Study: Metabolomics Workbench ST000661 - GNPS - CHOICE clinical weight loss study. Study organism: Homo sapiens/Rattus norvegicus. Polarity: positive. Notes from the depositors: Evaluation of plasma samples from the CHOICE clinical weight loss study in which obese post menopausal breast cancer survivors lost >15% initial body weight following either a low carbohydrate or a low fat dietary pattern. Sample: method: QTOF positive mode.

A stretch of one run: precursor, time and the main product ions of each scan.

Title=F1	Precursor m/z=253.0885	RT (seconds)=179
# ProductMz	int
59.0630	45
88.9390	5
114.9544	3
116.9684	70
134.9789	5
152.9893	3
195.0352	100
253.0872	10

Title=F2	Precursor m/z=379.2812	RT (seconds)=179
# ProductMz	int
55.0569	3
149.0230	51
214.9537	6
256.9951	23
379.2785	100

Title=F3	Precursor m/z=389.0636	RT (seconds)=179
# ProductMz	int
116.9685	39
134.9777	4
152.9901	2
195.0355	100
371.0533	19
389.0675	8

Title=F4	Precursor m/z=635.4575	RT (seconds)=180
# ProductMz	int
59.0643	2
279.2226	2
337.2104	2
337.2285	1
355.2154	31
373.2347	4
383.3103	1
635.4550	100

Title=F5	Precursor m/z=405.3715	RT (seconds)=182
# ProductMz	int
116.9683	3
195.0352	46
323.2167	56
405.3720	100

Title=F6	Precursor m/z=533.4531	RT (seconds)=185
# ProductMz	int
195.0299	5
533.4583	100

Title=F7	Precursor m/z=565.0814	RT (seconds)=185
# ProductMz	int
116.9684	5
195.0356	30
268.9468	2
310.9968	10
329.0065	13
353.0460	6
371.0524	100
565.0819	6

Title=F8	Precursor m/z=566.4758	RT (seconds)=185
# ProductMz	int
116.9752	10
195.0354	87
283.2061	12
310.9919	12
329.0208	9
371.0550	61
372.0550	100
503.4207	21
531.4333	38
566.4688	90

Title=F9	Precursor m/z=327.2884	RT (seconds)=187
# ProductMz	int
59.0628	6
152.0593	5
155.0773	19
215.0241	17
228.0888	11
251.0442	24
310.1764	7
327.2870	100

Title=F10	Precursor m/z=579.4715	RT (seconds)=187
# ProductMz	int
59.0652	10
59.0742	8
97.1034	16
123.1220	11
171.1015	9
245.2237	16
279.2249	17
391.4030	26
561.4819	100

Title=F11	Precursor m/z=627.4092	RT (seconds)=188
# ProductMz	int
121.1042	11
161.1310	100
168.0742	6
201.1345	14
219.1725	93
263.2457	12
357.2415	5
421.2591	15
434.3728	5
434.3978	20

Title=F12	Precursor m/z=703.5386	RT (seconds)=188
# ProductMz	int
184.0736	78
195.0377	4
509.3007	36
509.3344	6
703.5334	100

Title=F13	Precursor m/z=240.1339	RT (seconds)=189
# ProductMz	int
84.0833	15
85.0424	17
127.0896	71
157.9776	5
158.0109	8
164.0759	5
180.9834	16
195.0353	17
240.1340	100

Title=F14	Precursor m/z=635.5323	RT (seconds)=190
# ProductMz	int
59.0641	15
335.1904	5
337.2105	13
337.2182	5
353.1950	8
355.2151	100
441.3284	20
509.3091	12
617.4256	9
635.5253	36

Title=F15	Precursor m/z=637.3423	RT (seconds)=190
# ProductMz	int
232.9848	30
325.0256	10
353.1902	11
443.0022	9
503.2359	52
503.2645	11
525.1830	21
577.2756	100
581.2462	29
581.2784	20

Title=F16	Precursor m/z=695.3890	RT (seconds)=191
# ProductMz	int
59.0628	55
184.0756	30
185.0750	5
195.0327	15
351.3115	55
411.0270	100
501.3785	17
580.5350	36
635.4496	16
635.4771	19

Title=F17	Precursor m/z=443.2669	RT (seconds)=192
# ProductMz	int
309.2098	100
323.2290	13
327.2209	12
383.2431	12
443.2650	78

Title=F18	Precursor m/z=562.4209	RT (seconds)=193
# ProductMz	int
104.1085	3
217.0181	100
218.0206	36
367.2762	3
368.2823	12
502.2816	8
521.2497	8
562.4181	39

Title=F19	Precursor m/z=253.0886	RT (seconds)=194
# ProductMz	int
59.0645	43
88.9383	3
114.9520	4
116.9686	90
134.9790	6
152.9881	3
195.0360	100
253.0904	9

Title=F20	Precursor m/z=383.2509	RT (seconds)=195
# ProductMz	int
211.1036	3
323.2241	100
324.2203	7
341.2345	14
383.2536	17

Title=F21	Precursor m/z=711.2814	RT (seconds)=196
# ProductMz	int
146.8730	3
232.9822	5
324.9072	10
342.9135	2
367.2812	2
427.0120	100
445.0211	17
711.2810	86

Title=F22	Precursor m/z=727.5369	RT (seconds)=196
# ProductMz	int
309.2115	15
323.2297	2
383.2465	5
441.9908	3
442.9985	3
443.2677	12
667.5153	100
668.3967	2
727.5398	12

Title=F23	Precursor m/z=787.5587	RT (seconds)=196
# ProductMz	int
309.2108	21
383.2445	9
401.2534	3
441.8725	3
443.2668	90
635.4854	6
653.4882	3
653.5121	6
727.5386	29
787.5571	100

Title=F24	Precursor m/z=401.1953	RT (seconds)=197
# ProductMz	int
289.0642	19
289.0740	4
323.2214	6
341.0937	4
401.1900	100

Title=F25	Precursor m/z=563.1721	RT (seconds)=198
# ProductMz	int
75.0059	3
117.0107	22
533.1644	27
563.1715	100

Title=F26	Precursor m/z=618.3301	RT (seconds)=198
# ProductMz	int
441.9815	2
517.2510	21
618.3298	100

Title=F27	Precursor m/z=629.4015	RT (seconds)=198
# ProductMz	int
199.0204	4
629.4003	100

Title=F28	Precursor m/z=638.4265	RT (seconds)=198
# ProductMz	int
59.0645	18
517.2466	4
518.2468	5
518.2556	16
582.2294	2
582.2538	18
638.4263	100

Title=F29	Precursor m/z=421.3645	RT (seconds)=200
# ProductMz	int
116.9750	6
149.0243	7
195.0384	14
214.9567	2
257.0029	14
300.9959	8
326.0326	3
339.1972	15
339.2194	8
421.3690	100

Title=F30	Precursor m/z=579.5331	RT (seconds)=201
# ProductMz	int
69.0752	2
81.0701	3
171.1079	4
195.0366	4
237.1805	6
519.3681	15
561.4419	7
561.4776	56
561.5052	7
579.5251	100

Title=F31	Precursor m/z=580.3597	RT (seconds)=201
# ProductMz	int
116.9696	26
159.0254	4
184.0736	6
195.0355	100
562.4969	5
580.3586	47

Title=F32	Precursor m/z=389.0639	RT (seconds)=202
# ProductMz	int
116.9689	36
134.9785	5
152.9889	2
195.0364	100
371.0544	19
389.0651	6

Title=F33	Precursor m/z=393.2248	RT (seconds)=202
# ProductMz	int
71.0899	4
115.0744	4
116.9685	21
149.0238	100
195.0376	39
217.0189	18
232.9817	3
314.9798	3
376.2526	10
376.2731	7

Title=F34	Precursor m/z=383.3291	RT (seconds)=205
# ProductMz	int
116.9689	4
154.9402	4
322.9828	5
323.2213	6
323.2382	11
365.3198	1
383.3319	100

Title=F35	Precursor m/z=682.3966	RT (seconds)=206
# ProductMz	int
59.0654	6
165.0309	2
297.1217	2
353.1880	8
581.2738	15
622.0356	7
637.3401	82
637.3759	3
641.2366	6
682.3992	100

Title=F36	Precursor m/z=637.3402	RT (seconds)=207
# ProductMz	int
165.0322	3
241.0646	2
297.1248	2
353.1890	14
442.9837	2
525.2033	4
525.2324	1
581.2794	20
635.3185	1
637.3391	100

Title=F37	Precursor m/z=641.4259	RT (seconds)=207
# ProductMz	int
203.1399	12
219.1736	100
219.1929	18
371.0483	8
637.3414	10
641.4170	52

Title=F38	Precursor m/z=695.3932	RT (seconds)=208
# ProductMz	int
59.0647	4
407.2567	3
580.5291	11
580.5577	3
635.4269	4
651.3505	1
695.3877	100

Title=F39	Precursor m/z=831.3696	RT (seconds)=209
# ProductMz	int
116.9658	3
195.0400	31
442.9937	2
617.9972	31
619.0089	34
637.3378	4
637.3556	3
813.0176	16
813.0505	19
831.3680	100

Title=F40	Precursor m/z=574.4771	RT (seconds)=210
# ProductMz	int
116.9696	10
135.1154	7
196.0377	17
277.2178	50
279.2351	68
296.2295	10
538.4316	28
539.4255	7
557.4591	100
557.4785	35

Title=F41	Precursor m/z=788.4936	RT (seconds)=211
# ProductMz	int
59.0651	9
184.0748	28
728.3791	6
746.3839	1
770.5457	4
770.5589	2
786.0023	2
788.4955	100

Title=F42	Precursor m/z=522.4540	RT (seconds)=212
# ProductMz	int
184.0879	2
195.0355	10
469.4081	4
481.2169	15
487.4088	8
505.4227	100
505.4485	13
522.4479	8

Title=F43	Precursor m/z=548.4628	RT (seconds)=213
# ProductMz	int
135.1169	5
137.1307	7
195.0365	9
195.1429	5
251.1976	48
279.2280	22
507.2451	5
513.4367	5
531.4431	100
548.4595	62

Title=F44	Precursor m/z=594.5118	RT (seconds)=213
# ProductMz	int
167.1098	8
279.2260	23
419.3338	7
523.4415	7
531.4595	15
534.4490	7
541.4606	26
559.4698	100
576.4700	27
577.4775	90

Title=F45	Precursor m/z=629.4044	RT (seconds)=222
# ProductMz	int
161.1326	37
201.1250	12
229.1273	10
265.2527	9
283.1294	7
347.1426	18
359.2503	11
371.1031	12
372.1127	9
629.4028	100

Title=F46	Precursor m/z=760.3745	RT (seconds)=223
# ProductMz	int
163.1135	16
184.0755	11
195.0390	13
371.0548	31
498.1424	7
592.1783	32
648.2343	33
704.2993	98
704.3256	17
760.3696	100

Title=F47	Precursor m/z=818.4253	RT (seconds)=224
# ProductMz	int
59.0666	3
660.2725	10
800.0493	4
818.4306	100

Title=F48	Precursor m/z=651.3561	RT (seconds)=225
# ProductMz	int
165.0259	1
195.0359	27
353.1866	21
539.2418	5
651.3600	100

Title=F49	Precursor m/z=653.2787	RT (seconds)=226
# ProductMz	int
541.1664	31
597.2231	20
597.2343	16
636.3179	3
653.2847	100

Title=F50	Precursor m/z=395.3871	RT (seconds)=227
# ProductMz	int
69.0725	7
98.9406	9
116.9715	7
140.9899	8
195.0358	7
201.0437	100
233.9905	16
359.3695	11
377.3709	13
395.3860	45

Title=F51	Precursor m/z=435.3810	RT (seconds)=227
# ProductMz	int
84.0823	2
116.9700	10
195.0395	48
374.9906	19
399.3688	19
417.3675	28
435.3804	100

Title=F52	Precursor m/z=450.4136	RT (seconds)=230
# ProductMz	int
59.0624	21
60.0828	28
195.0316	62
256.1612	29
256.1759	14
317.2467	48
347.3078	100
433.1558	47
433.3722	74
450.4188	76

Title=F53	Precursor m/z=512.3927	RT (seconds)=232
# ProductMz	int
317.3136	12
379.3580	38
407.3510	23
421.3629	57
421.3841	21
467.3748	20
477.3538	20
493.8033	23
495.3666	100
512.3883	81

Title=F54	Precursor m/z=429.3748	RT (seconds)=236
# ProductMz	int
116.9664	8
116.9750	8
133.0014	6
165.0894	29
195.0365	39
195.0547	7
235.0669	76
329.0033	16
371.0582	100
429.3779	77

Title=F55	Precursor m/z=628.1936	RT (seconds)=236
# ProductMz	int
223.0631	22
266.9975	27
281.0473	12
297.0812	11
341.0186	12
355.0696	100
371.0993	95
429.0868	15
445.1212	40
628.1974	71

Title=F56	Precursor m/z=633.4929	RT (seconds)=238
# ProductMz	int
59.0680	4
116.9665	9
134.9754	3
184.0731	45
195.0361	99
360.0694	14
498.1349	5
571.1870	5
633.4902	100

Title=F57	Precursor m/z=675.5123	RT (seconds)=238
# ProductMz	int
321.2390	3
359.2518	2
615.1639	11
615.2191	2
615.4326	2
615.4590	3
617.3693	2
617.4586	2
675.5133	100

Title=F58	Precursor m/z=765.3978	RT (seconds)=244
# ProductMz	int
375.0800	3
542.1997	6
580.5457	20
748.3710	100
765.3950	29

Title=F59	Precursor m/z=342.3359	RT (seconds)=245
# ProductMz	int
149.1352	22
213.1850	36
227.2005	42
240.9876	32
289.2848	28
307.2962	21
323.9797	21
324.1524	21
325.3060	100
325.3246	48

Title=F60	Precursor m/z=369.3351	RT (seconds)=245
# ProductMz	int
85.0647	100
116.9683	25
161.1334	30

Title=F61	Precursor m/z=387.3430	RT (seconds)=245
# ProductMz	int
85.0658	9
116.9697	27
156.9963	15
173.1255	11
193.0237	28
193.0556	31
195.0369	100
327.0783	19
369.0478	19
369.3393	15

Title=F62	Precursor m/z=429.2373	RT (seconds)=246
# ProductMz	int
116.9674	12
134.9812	11
156.9993	14
193.0220	23
195.0367	100
235.0691	69
369.0668	11
371.0550	91
371.0699	23
371.1523	15

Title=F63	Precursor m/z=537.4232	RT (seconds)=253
# ProductMz	int
59.0622	27
116.9727	5
195.0376	73
239.0056	22
335.1994	26
477.3241	81
537.4207	100

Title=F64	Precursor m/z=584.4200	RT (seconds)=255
# ProductMz	int
116.9699	13
195.0356	100
196.0371	38
371.0488	30
372.0587	76
390.0669	26
504.3579	14
566.0872	44
582.6341	18
584.4199	64

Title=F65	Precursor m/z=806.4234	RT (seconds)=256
# ProductMz	int
59.0646	3
59.0702	2
184.0728	2
612.2090	1
746.1742	6
746.4000	5
748.3799	6
806.4257	100

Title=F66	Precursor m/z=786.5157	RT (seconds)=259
# ProductMz	int
59.0660	4
184.0720	35
579.5326	5
591.9455	5
669.5018	5
726.3017	5
726.3750	5
768.5211	11
768.5586	4
786.5189	100

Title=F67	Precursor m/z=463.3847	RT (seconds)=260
# ProductMz	int
127.0749	5
151.0798	9
165.0939	6
166.0904	15
177.0898	22
195.0380	45
203.1050	37
428.3619	39
445.3630	77
445.3850	100

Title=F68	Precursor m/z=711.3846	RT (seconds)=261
# ProductMz	int
59.0631	8
517.3657	3
607.0483	4
651.1360	3
653.3228	3
653.3840	4
669.5115	1
678.0519	2
711.3820	100

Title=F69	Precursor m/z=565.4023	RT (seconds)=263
# ProductMz	int
116.9687	5
195.0358	28
268.9500	3
310.9976	6
329.0084	15
353.0435	3
371.0536	100
565.4035	12

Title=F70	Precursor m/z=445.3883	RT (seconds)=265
# ProductMz	int
165.0917	15
195.0383	6
203.1073	8
217.1212	7
415.3511	7
426.9918	6
427.3738	6
428.3662	100
428.4013	6
445.3880	36

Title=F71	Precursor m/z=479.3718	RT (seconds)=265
# ProductMz	int
195.0370	7
223.0643	7
307.2849	12
372.1048	34
375.3223	21
399.3826	7
419.3457	20
443.3597	21
461.3637	7
479.3765	100

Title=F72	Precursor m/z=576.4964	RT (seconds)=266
# ProductMz	int
123.1161	4
147.1163	4
261.2208	4
279.2304	69
375.3219	4
447.3434	6
523.4523	6
541.4537	13
559.4694	100
576.4926	57

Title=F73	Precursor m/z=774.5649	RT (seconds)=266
# ProductMz	int
184.0729	26
756.5490	58
774.5563	100

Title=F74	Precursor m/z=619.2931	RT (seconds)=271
# ProductMz	int
223.0552	7
277.0937	20
279.1169	9
451.1216	6
507.1698	36
515.0269	15
563.2305	11
601.0075	2
601.0221	7
619.2947	100

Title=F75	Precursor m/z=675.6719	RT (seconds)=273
# ProductMz	int
124.9986	3
184.0742	100
185.0768	40
186.0757	14
186.0957	4
338.3213	2
338.3419	10
657.5182	5
673.3998	4

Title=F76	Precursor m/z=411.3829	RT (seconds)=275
# ProductMz	int
57.0737	3
67.0577	7
81.0714	4
109.1024	65
127.1132	15
149.0235	2
217.0179	100
267.2720	4
393.3721	14
411.3827	57

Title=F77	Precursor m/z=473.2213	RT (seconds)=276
# ProductMz	int
147.0208	14
147.1171	5
165.0307	5
210.9917	4
229.0023	5
305.0334	5
361.0961	12
417.1587	100
473.2208	39

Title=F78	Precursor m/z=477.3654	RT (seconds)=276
# ProductMz	int
213.1643	3
215.1429	10
223.0511	14
243.1743	4
271.2055	15
279.1140	24
305.0332	13
335.1755	51
361.0959	31
417.1579	100

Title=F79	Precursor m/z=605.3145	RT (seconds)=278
# ProductMz	int
217.0173	19
225.0653	3
315.0986	4
335.1990	2
399.1501	5
411.0418	15
549.1127	3
587.0566	3
603.4111	5
605.3111	100

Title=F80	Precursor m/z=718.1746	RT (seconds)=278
# ProductMz	int
184.0697	3
662.1071	89
662.1321	24
718.1700	100

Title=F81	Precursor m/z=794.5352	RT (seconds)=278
# ProductMz	int
611.4554	100
735.4556	89
735.4971	5
776.4655	15

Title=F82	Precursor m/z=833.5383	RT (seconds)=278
# ProductMz	int
184.0719	6
319.1815	2
417.1593	100
498.2256	3
542.2738	4
592.2676	11
773.4045	5
774.4484	2
816.5013	5
833.5406	100

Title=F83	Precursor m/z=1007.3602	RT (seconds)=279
# ProductMz	int
463.0456	1
479.0794	4
895.2318	37
951.2935	25
1007.3514	100

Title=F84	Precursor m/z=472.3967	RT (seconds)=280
# ProductMz	int
216.1584	5
272.2430	6
297.2777	23
417.1468	23
417.1625	7
472.3996	100

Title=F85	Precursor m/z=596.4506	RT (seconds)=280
# ProductMz	int
151.0776	85
175.0784	9
290.0718	3
402.1966	22
417.3686	100
441.3621	4
459.0062	14
543.4046	8
596.4500	89

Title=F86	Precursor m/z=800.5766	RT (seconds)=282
# ProductMz	int
184.0725	28
782.5646	89
800.5739	100

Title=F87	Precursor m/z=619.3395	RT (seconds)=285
# ProductMz	int
509.1970	100

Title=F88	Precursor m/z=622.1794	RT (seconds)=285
# ProductMz	int
223.0517	34
271.2052	17
279.1143	26
335.1777	30
453.1205	38
454.1244	27
509.1852	100
510.1872	93
565.2475	54
566.2507	77

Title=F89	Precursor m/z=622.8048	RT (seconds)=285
# ProductMz	int
223.0526	27
224.0554	12
279.1145	16
280.1175	14
336.1797	15
453.1223	18
454.1261	29
509.1854	33
510.1883	100
566.2505	71

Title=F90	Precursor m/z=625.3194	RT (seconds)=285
# ProductMz	int
223.0523	6
279.1160	7
453.1298	9
509.1845	30
511.1855	6
512.1925	11
513.1904	10
565.2464	94
569.2610	16
625.3195	100

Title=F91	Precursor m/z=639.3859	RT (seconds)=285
# ProductMz	int
223.0519	6
279.1146	5
336.1808	6
453.1215	6
454.1259	10
509.1843	15
510.1884	36
565.2471	6
566.2505	32
622.3124	100

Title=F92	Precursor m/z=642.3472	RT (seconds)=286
# ProductMz	int
223.0504	33
224.0538	24
280.1211	24
453.1233	35
454.1234	52
509.1832	29
510.1843	100
513.2014	21
622.3121	60
625.3179	97

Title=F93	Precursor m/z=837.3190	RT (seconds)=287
# ProductMz	int
217.0177	24
643.2904	100
837.3198	70

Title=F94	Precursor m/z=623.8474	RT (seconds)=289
# ProductMz	int
223.0505	25
224.0564	19
279.1136	18
336.1894	18
337.1886	13
454.1244	14
510.1879	37
511.1909	100
566.2464	27
567.2590	97

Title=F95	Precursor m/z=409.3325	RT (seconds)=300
# ProductMz	int
116.9736	14
151.0751	20
163.1134	14
165.0931	19
177.0925	19
195.0353	33
217.0165	13
275.2048	12
321.2396	14
409.3283	100

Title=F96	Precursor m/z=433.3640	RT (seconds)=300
# ProductMz	int
71.0902	58
116.9671	100
127.1483	34
141.1652	48
149.0228	92
195.0307	56
195.0371	81
196.0385	65
239.0003	37
239.0883	92

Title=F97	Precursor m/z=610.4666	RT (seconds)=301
# ProductMz	int
165.0922	40
221.0918	2
355.0659	14
416.2115	16
431.3865	100
432.3924	3
593.4338	19

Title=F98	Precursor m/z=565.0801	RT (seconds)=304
# ProductMz	int
116.9679	3
195.0362	28
268.9512	4
310.9955	6
329.0080	14
353.0419	4
369.8752	2
371.0533	100
565.0828	5

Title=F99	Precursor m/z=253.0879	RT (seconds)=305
# ProductMz	int
59.0639	45
114.9527	3
116.9683	81
134.9792	7
152.9902	5
195.0360	100
253.0889	13

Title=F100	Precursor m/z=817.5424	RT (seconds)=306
# ProductMz	int
163.1119	12
219.1721	13
576.2724	19
632.3281	28
688.3958	69
697.5125	12
713.4884	9
744.4525	19
800.5138	10
817.5515	100

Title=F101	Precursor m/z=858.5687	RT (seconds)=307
# ProductMz	int
184.0728	20
262.2487	21
516.4970	9
534.4677	11
675.5374	33
675.5711	11
773.5111	18
798.4695	100
800.5836	18
840.5875	12

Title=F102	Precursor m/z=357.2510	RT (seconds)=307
# ProductMz	int
118.9201	2
136.9377	8
162.9497	49
180.9753	6
222.0127	3
236.2368	7
236.9854	13
348.2381	8
348.2556	40
357.2505	100

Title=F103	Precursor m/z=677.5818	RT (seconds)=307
# ProductMz	int
125.0002	3
184.0739	100
185.0767	35
186.0779	16
659.5383	3
675.4040	2

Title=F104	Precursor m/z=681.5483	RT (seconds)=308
# ProductMz	int
184.0723	4
453.1158	3
468.4861	5
474.4649	4
498.4831	23
509.1906	9
621.3159	28
622.3234	3
622.4780	39
681.5498	100

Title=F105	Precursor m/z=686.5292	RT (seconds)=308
# ProductMz	int
184.0735	10
413.2506	13
467.3678	16
474.4779	20
492.4742	6
638.4412	6
645.3010	4
656.9864	13
675.5398	32
686.5230	100

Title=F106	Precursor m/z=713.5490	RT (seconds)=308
# ProductMz	int
162.9552	14
184.0736	33
416.1902	4
444.2116	4
444.2257	6
475.2593	6
503.2917	9
530.4361	12
654.4232	100
711.2565	5

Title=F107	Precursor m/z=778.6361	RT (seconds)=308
# ProductMz	int
104.1094	7
184.0712	31
444.2243	3
694.5137	3
718.4941	4
719.4396	1
773.5181	1
778.6395	100

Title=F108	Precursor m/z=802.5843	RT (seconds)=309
# ProductMz	int
86.0986	2
184.0731	37
444.2159	3
503.2971	2
608.4643	8
672.4229	2
697.5153	6
784.5828	64
799.9671	1
802.5851	100

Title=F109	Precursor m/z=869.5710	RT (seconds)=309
# ProductMz	int
184.0735	30
675.5429	100
697.5209	3
869.5668	20

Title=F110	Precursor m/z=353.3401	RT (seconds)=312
# ProductMz	int
69.0727	34
116.9698	4
146.8737	21
148.8893	22
195.0350	7
232.9834	100
250.9950	10
285.2760	7
293.0041	78
353.3411	75

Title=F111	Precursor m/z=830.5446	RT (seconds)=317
# ProductMz	int
124.9999	3
184.0735	40
550.3411	2
550.3592	3
644.4230	5
645.4505	2
647.4521	5
685.4654	5
772.5525	13
830.5529	100

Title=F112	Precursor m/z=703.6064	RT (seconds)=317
# ProductMz	int
125.0013	3
184.0741	100
185.0768	34
186.0782	15
685.5524	4

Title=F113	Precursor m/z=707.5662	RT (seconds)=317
# ProductMz	int
184.0724	8
185.0793	1
186.0793	1
494.4890	4
500.4762	2
518.5024	4
524.5015	20
648.4910	23
648.5151	5
707.5660	100

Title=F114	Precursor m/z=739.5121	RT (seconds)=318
# ProductMz	int
162.9547	3
444.2139	3
503.2895	5
540.4753	14
556.4413	2
556.4704	1
664.4620	8
680.4369	21
723.5302	1
739.5131	100

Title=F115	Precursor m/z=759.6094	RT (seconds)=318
# ProductMz	int
184.0727	38
701.5566	100

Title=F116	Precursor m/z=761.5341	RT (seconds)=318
# ProductMz	int
184.0734	65
219.1745	73
444.2193	22
632.3474	39
664.4606	54
701.9803	28
702.5516	41
703.5621	100
723.5432	90
731.5311	81

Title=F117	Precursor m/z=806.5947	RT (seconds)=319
# ProductMz	int
184.0735	53
550.3475	5
606.4086	4
660.4641	7
661.4650	100
690.4695	4
693.4539	5
706.4549	4
724.5416	4
760.5486	8

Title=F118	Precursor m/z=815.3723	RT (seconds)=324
# ProductMz	int
116.9688	6
195.0356	76
427.0120	30
603.0275	64
609.2764	8
621.0346	49
621.3449	13
621.3732	7
797.0584	35
815.3660	100
